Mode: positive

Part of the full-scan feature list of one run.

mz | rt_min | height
589.559 | 17.53 | 1.8e1
111.024 | 17.53 | 1.2e1
147.935 | 17.53 | 1.0e1
742.717 | 17.53 | 1.0e1
562.537 | 17.54 | 3.9e1
510.499 | 17.54 | 3.5e1
673.647 | 17.54 | 2.2e1
525.528 | 17.54 | 2.2e1
643.601 | 17.54 | 2.1e1
535.501 | 17.54 | 2.1e1
517.450 | 17.54 | 1.4e1
556.463 | 17.54 | 1.1e1
739.709 | 17.54 | 1.0e1
576.550 | 17.55 | 4.7e1
690.699 | 17.55 | 3.3e1
577.556 | 17.55 | 3.1e1
706.721 | 17.55 | 2.6e1
675.655 | 17.55 | 2.3e1
705.691 | 17.55 | 2.0e1
571.477 | 17.55 | 1.4e1
414.272 | 17.55 | 5.6e0
508.484 | 17.56 | 2.5e1
611.633 | 17.56 | 2.5e1
469.447 | 17.56 | 1.1e1
688.675 | 17.56 | 3.9e1
698.660 | 17.56 | 2.3e1
712.670 | 17.56 | 1.5e1
745.714 | 17.56 | 1.0e1
611.643 | 17.57 | 3.0e1
534.501 | 17.57 | 2.7e1
561.515 | 17.57 | 2.4e1
542.559 | 17.57 | 1.7e1
102.091 | 17.57 | 1.7e1
526.543 | 17.58 | 3.0e1
518.476 | 17.58 | 2.0e1
149.937 | 17.58 | 8.1e0
550.539 | 17.59 | 4.6e1
670.622 | 17.59 | 2.2e1
443.342 | 17.60 | 1.8e1
527.540 | 17.60 | 1.3e1
616.576 | 17.61 | 3.9e1
536.512 | 17.61 | 3.4e1
579.565 | 17.61 | 2.7e1
609.618 | 17.61 | 2.5e1
232.019 | 17.61 | 1.9e1
393.307 | 17.61 | 1.7e1
136.025 | 17.61 | 1.2e1
129.992 | 17.61 | 3.8e1
582.590 | 17.62 | 4.3e1
540.549 | 17.62 | 3.7e1
642.594 | 17.62 | 2.7e1
326.884 | 17.62 | 2.3e1
653.666 | 17.62 | 1.5e1
838.842 | 17.63 | 3.9e1
621.604 | 17.63 | 3.4e1
802.794 | 17.63 | 3.0e1
666.810 | 17.63 | 2.1e1
706.706 | 17.64 | 2.7e1
834.755 | 17.64 | 1.1e1
623.637 | 17.65 | 3.2e1
537.916 | 17.65 | 3.0e1
508.491 | 17.65 | 2.7e1
909.769 | 17.65 | 1.4e1
685.624 | 17.65 | 1.3e1
676.673 | 17.66 | 3.7e1
530.856 | 17.66 | 2.7e1
589.562 | 17.66 | 1.8e1
1149.796 | 17.66 | 9.1e0
660.641 | 17.67 | 3.8e1
674.653 | 17.67 | 3.5e1
656.609 | 17.67 | 3.0e1
530.842 | 17.67 | 2.1e1
684.661 | 17.67 | 1.9e1
406.336 | 17.67 | 1.6e1
498.500 | 17.67 | 1.5e1
1006.765 | 17.67 | 1.4e1
557.462 | 17.67 | 1.2e1
464.413 | 17.67 | 9.1e0
651.641 | 17.67 | 3.2e1
215.129 | 17.67 | 2.3e1
510.505 | 17.67 | 2.2e1
614.587 | 17.67 | 2.2e1
494.474 | 17.67 | 2.0e1
694.693 | 17.67 | 1.9e1
619.600 | 17.68 | 3.3e1
734.792 | 17.68 | 3.2e1
625.659 | 17.68 | 2.2e1
1042.797 | 17.68 | 1.5e1
598.828 | 17.68 | 1.4e1
624.647 | 17.69 | 3.5e1
546.499 | 17.69 | 3.0e1
659.615 | 17.69 | 2.5e1
706.696 | 17.69 | 2.2e1
242.927 | 17.69 | 1.8e1
679.665 | 17.69 | 1.8e1
1110.806 | 17.69 | 1.6e1
682.631 | 17.69 | 1.5e1
977.771 | 17.69 | 1.5e1
359.235 | 17.69 | 1.5e1
719.699 | 17.69 | 1.2e1
634.885 | 17.70 | 4.6e1
602.558 | 17.70 | 3.6e1
401.953 | 17.70 | 3.1e1
512.523 | 17.70 | 2.8e1
197.982 | 17.70 | 1.6e1
124.091 | 17.70 | 1.3e1
703.714 | 17.70 | 1.1e1
469.931 | 17.71 | 4.4e1
574.533 | 17.71 | 3.0e1
560.518 | 17.71 | 2.6e1
647.632 | 17.71 | 2.6e1
729.686 | 17.71 | 1.3e1
568.580 | 17.72 | 4.1e1
678.677 | 17.72 | 3.9e1
658.640 | 17.72 | 3.6e1
581.588 | 17.72 | 3.5e1
522.505 | 17.72 | 2.9e1
633.617 | 17.72 | 2.7e1
587.528 | 17.72 | 2.3e1
326.887 | 17.72 | 2.1e1
773.810 | 17.72 | 1.9e1
562.537 | 17.72 | 4.2e1
672.638 | 17.72 | 3.1e1
621.615 | 17.72 | 3.0e1
559.497 | 17.72 | 2.2e1
102.092 | 17.72 | 1.2e1
548.512 | 17.73 | 3.9e1
617.570 | 17.73 | 2.7e1
643.599 | 17.73 | 2.3e1
589.548 | 17.73 | 2.0e1
870.798 | 17.73 | 1.3e1
607.588 | 17.74 | 4.0e1
565.552 | 17.74 | 3.5e1
129.989 | 17.74 | 3.0e1
702.689 | 17.74 | 2.7e1
603.563 | 17.74 | 2.4e1
496.493 | 17.74 | 2.3e1
657.623 | 17.74 | 1.9e1
595.599 | 17.75 | 3.4e1
651.668 | 17.75 | 2.7e1
549.520 | 17.75 | 2.5e1
520.488 | 17.75 | 2.5e1
406.331 | 17.75 | 2.0e1
547.507 | 17.75 | 1.7e1
670.639 | 17.76 | 3.4e1
575.539 | 17.76 | 2.6e1
534.511 | 17.76 | 2.5e1
523.501 | 17.76 | 2.5e1
647.625 | 17.76 | 2.4e1
575.406 | 17.76 | 1.5e1
632.611 | 17.77 | 4.6e1
644.604 | 17.77 | 4.5e1
605.586 | 17.77 | 3.5e1
623.625 | 17.77 | 3.3e1
666.709 | 17.77 | 3.3e1
656.599 | 17.77 | 2.3e1
658.624 | 17.77 | 3.8e1
526.532 | 17.77 | 3.3e1
633.607 | 17.77 | 3.0e1
551.522 | 17.77 | 3.0e1
700.677 | 17.77 | 2.8e1
642.585 | 17.77 | 2.7e1
506.463 | 17.77 | 2.1e1
559.508 | 17.77 | 1.7e1
678.698 | 17.78 | 3.4e1
630.599 | 17.79 | 3.8e1
129.993 | 17.79 | 3.2e1
512.528 | 17.79 | 2.4e1
611.661 | 17.82 | 2.6e1
476.729 | 17.82 | 2.0e1
422.799 | 17.83 | 3.8e1
124.964 | 17.83 | 3.4e1
387.809 | 17.83 | 2.5e1
187.966 | 17.84 | 2.2e1
148.473 | 17.85 | 1.2e1
328.905 | 17.86 | 3.6e1
109.023 | 17.86 | 2.5e1
139.002 | 17.86 | 2.4e1
330.810 | 17.86 | 2.3e1
139.473 | 17.86 | 9.1e0
137.968 | 17.88 | 2.1e1
253.912 | 17.88 | 2.4e1
211.899 | 17.88 | 9.9e0
110.523 | 17.89 | 4.5e1
138.991 | 17.90 | 3.2e1
199.986 | 17.90 | 2.9e1
127.969 | 17.90 | 2.0e1
122.970 | 17.90 | 1.2e1
171.995 | 17.91 | 3.3e1
301.900 | 17.91 | 2.7e1
263.874 | 17.92 | 3.0e1
405.792 | 17.92 | 1.4e1
100.015 | 17.92 | 9.0e0
102.512 | 17.93 | 8.6e0
206.431 | 17.93 | 8.1e0
144.984 | 17.94 | 3.3e1
248.872 | 17.94 | 1.1e1
112.964 | 17.94 | 4.4e1
144.988 | 17.94 | 3.5e1
148.479 | 17.94 | 1.1e1
185.990 | 17.95 | 4.6e1
127.460 | 17.95 | 1.7e1
493.753 | 17.95 | 1.2e1
121.963 | 17.95 | 9.5e0
256.896 | 17.96 | 3.3e1
138.962 | 17.96 | 1.4e1
208.425 | 17.96 | 9.1e0
171.998 | 17.97 | 4.7e1
153.004 | 17.97 | 2.9e1
125.474 | 17.97 | 1.0e1
180.995 | 17.98 | 2.6e1
145.934 | 17.98 | 2.5e1
146.982 | 17.98 | 2.5e1
285.894 | 17.99 | 2.8e1
202.010 | 17.99 | 1.4e1
358.822 | 17.99 | 1.4e1
111.527 | 17.99 | 1.2e1
509.727 | 18.00 | 3.4e1
288.895 | 18.00 | 1.7e1
137.985 | 18.00 | 1.6e1
217.866 | 18.00 | 1.6e1
185.922 | 18.00 | 1.5e1
239.887 | 18.00 | 1.0e1
117.944 | 18.01 | 2.1e1
361.790 | 18.01 | 1.7e1
148.471 | 18.01 | 1.7e1
366.795 | 18.01 | 5.1e0
480.731 | 18.02 | 3.9e1
112.017 | 18.02 | 3.0e1
247.875 | 18.02 | 2.3e1
186.427 | 18.02 | 9.1e0
129.963 | 18.03 | 1.8e1
136.466 | 18.03 | 1.3e1
244.871 | 18.04 | 2.9e1
102.095 | 18.04 | 1.4e1
113.917 | 18.04 | 7.2e0
101.508 | 18.04 | 6.1e0
334.879 | 18.05 | 1.9e1
453.783 | 18.05 | 4.1e1
263.870 | 18.05 | 3.6e1
184.990 | 18.05 | 3.0e1
218.875 | 18.05 | 1.9e1
125.473 | 18.05 | 1.1e1
603.596 | 18.05 | 5.1e0
259.892 | 18.06 | 4.3e1
149.960 | 18.06 | 3.3e1
131.973 | 18.06 | 2.0e1
671.664 | 18.06 | 7.1e0
313.907 | 18.07 | 8.8e0
528.706 | 18.07 | 7.1e0
247.945 | 18.07 | 6.1e0
495.814 | 18.07 | 6.1e0
364.799 | 18.08 | 1.6e1
478.721 | 18.08 | 1.1e1
264.877 | 18.08 | 9.1e0
318.803 | 18.09 | 3.8e1
127.967 | 18.09 | 1.0e1
282.910 | 18.09 | 7.1e0
265.878 | 18.10 | 1.0e1
318.933 | 18.10 | 1.0e1
199.988 | 18.10 | 7.4e0
141.867 | 18.10 | 7.1e0
115.974 | 18.10 | 4.0e1
305.904 | 18.10 | 2.7e1
117.969 | 18.10 | 1.2e1
193.924 | 18.11 | 2.5e1
144.989 | 18.12 | 1.4e1
295.881 | 18.12 | 1.3e1
420.789 | 18.12 | 1.3e1
245.869 | 18.12 | 1.0e1
107.074 | 18.12 | 7.1e0
414.758 | 18.13 | 2.1e1
242.898 | 18.13 | 9.1e0
140.961 | 18.14 | 2.8e1
156.972 | 18.15 | 1.8e1
185.985 | 18.16 | 3.9e1
151.950 | 18.16 | 1.1e1
272.897 | 18.16 | 8.1e0
108.968 | 18.16 | 7.1e0
455.789 | 18.16 | 1.1e1
412.775 | 18.17 | 1.0e1
363.791 | 18.18 | 4.2e1
257.887 | 18.18 | 1.1e1
263.870 | 18.19 | 4.2e1
117.936 | 18.19 | 1.8e1
110.521 | 18.19 | 1.2e1
108.963 | 18.19 | 1.2e1
439.784 | 18.19 | 6.1e0
528.712 | 18.20 | 6.1e0
318.802 | 18.21 | 2.2e1
304.895 | 18.21 | 2.1e1
112.960 | 18.21 | 2.0e1
254.865 | 18.21 | 1.0e1
135.950 | 18.21 | 7.1e0
101.968 | 18.21 | 5.4e0
144.986 | 18.23 | 8.5e0
318.798 | 18.24 | 1.9e1
244.875 | 18.25 | 1.6e1
300.903 | 18.25 | 1.0e1
110.971 | 18.25 | 6.1e0
414.748 | 18.26 | 1.3e1
100.932 | 18.26 | 1.1e1
151.951 | 18.26 | 1.0e1
288.893 | 18.27 | 1.1e1
241.892 | 18.27 | 2.0e1
293.846 | 18.27 | 1.5e1
140.954 | 18.28 | 2.1e1
260.896 | 18.28 | 1.7e1
183.988 | 18.29 | 9.1e0
236.948 | 18.29 | 5.1e0
147.982 | 18.30 | 5.1e0
193.923 | 18.31 | 2.4e1
129.963 | 18.31 | 7.1e0
160.990 | 18.32 | 1.6e1
115.968 | 18.32 | 2.0e1
111.024 | 18.33 | 1.6e1
146.938 | 18.33 | 7.1e0
263.873 | 18.34 | 2.6e1
363.794 | 18.34 | 2.4e1
478.692 | 18.34 | 5.1e0
406.800 | 18.35 | 5.7e0
115.116 | 18.36 | 5.1e0
117.940 | 18.37 | 2.2e1
127.964 | 18.37 | 5.1e0
193.929 | 18.38 | 2.4e1
169.976 | 18.38 | 6.1e0
107.956 | 18.38 | 1.0e1
112.959 | 18.39 | 1.3e1
100.511 | 18.39 | 1.2e1
156.969 | 18.39 | 9.1e0
103.959 | 18.39 | 5.1e0
163.944 | 18.40 | 9.1e0
159.976 | 18.41 | 3.7e1
135.952 | 18.41 | 1.9e1
176.976 | 18.41 | 6.1e0
145.957 | 18.42 | 2.6e1
193.924 | 18.42 | 2.3e1
201.016 | 18.42 | 2.1e1
264.879 | 18.42 | 9.1e0
112.021 | 18.43 | 5.1e0
156.008 | 18.44 | 1.5e1
117.943 | 18.45 | 2.3e1
102.954 | 18.47 | 8.1e0
107.074 | 18.47 | 6.1e0
125.972 | 18.47 | 6.1e0
149.953 | 18.48 | 1.3e1
107.953 | 18.48 | 1.1e1
114.971 | 18.49 | 3.2e1
112.964 | 18.49 | 1.1e1
183.981 | 18.49 | 9.1e0
185.985 | 18.50 | 2.1e1
140.960 | 18.50 | 1.4e1
146.939 | 18.50 | 1.3e1
128.953 | 18.51 | 4.5e1
186.964 | 18.52 | 3.0e1
131.939 | 18.53 | 7.1e0
117.938 | 18.54 | 2.8e1
160.996 | 18.54 | 1.6e1
145.933 | 18.54 | 2.9e1
102.096 | 18.54 | 2.0e1
408.787 | 18.54 | 2.0e1
107.950 | 18.54 | 9.1e0
107.067 | 18.55 | 6.1e0
131.984 | 18.55 | 6.1e0
155.008 | 18.56 | 3.7e1
143.960 | 18.56 | 3.6e1
100.936 | 18.56 | 1.4e1
247.877 | 18.56 | 5.6e0
159.973 | 18.58 | 2.7e1
301.884 | 18.58 | 6.0e0
128.956 | 18.59 | 4.0e1
263.872 | 18.60 | 2.5e1
115.961 | 18.60 | 8.1e0
305.916 | 18.61 | 6.1e0
135.949 | 18.62 | 3.0e1
185.989 | 18.62 | 2.5e1
128.958 | 18.63 | 4.4e1
258.894 | 18.63 | 3.5e1
287.888 | 18.63 | 1.2e1
361.796 | 18.64 | 6.1e0
140.964 | 18.65 | 9.1e0
163.943 | 18.65 | 1.8e1
102.093 | 18.65 | 1.8e1
160.995 | 18.67 | 1.9e1
131.974 | 18.67 | 5.1e0
159.972 | 18.69 | 2.3e1
241.888 | 18.69 | 1.7e1
160.989 | 18.71 | 2.3e1
178.003 | 18.71 | 6.1e0
258.888 | 18.73 | 3.6e1
102.096 | 18.73 | 1.6e1
201.012 | 18.73 | 1.5e1
276.892 | 18.74 | 7.1e0
246.868 | 18.75 | 2.3e1
163.946 | 18.75 | 1.7e1
363.789 | 18.75 | 9.1e0
141.004 | 18.75 | 5.1e0
114.973 | 18.76 | 2.0e1
129.962 | 18.77 | 5.1e0
130.970 | 18.78 | 3.0e1
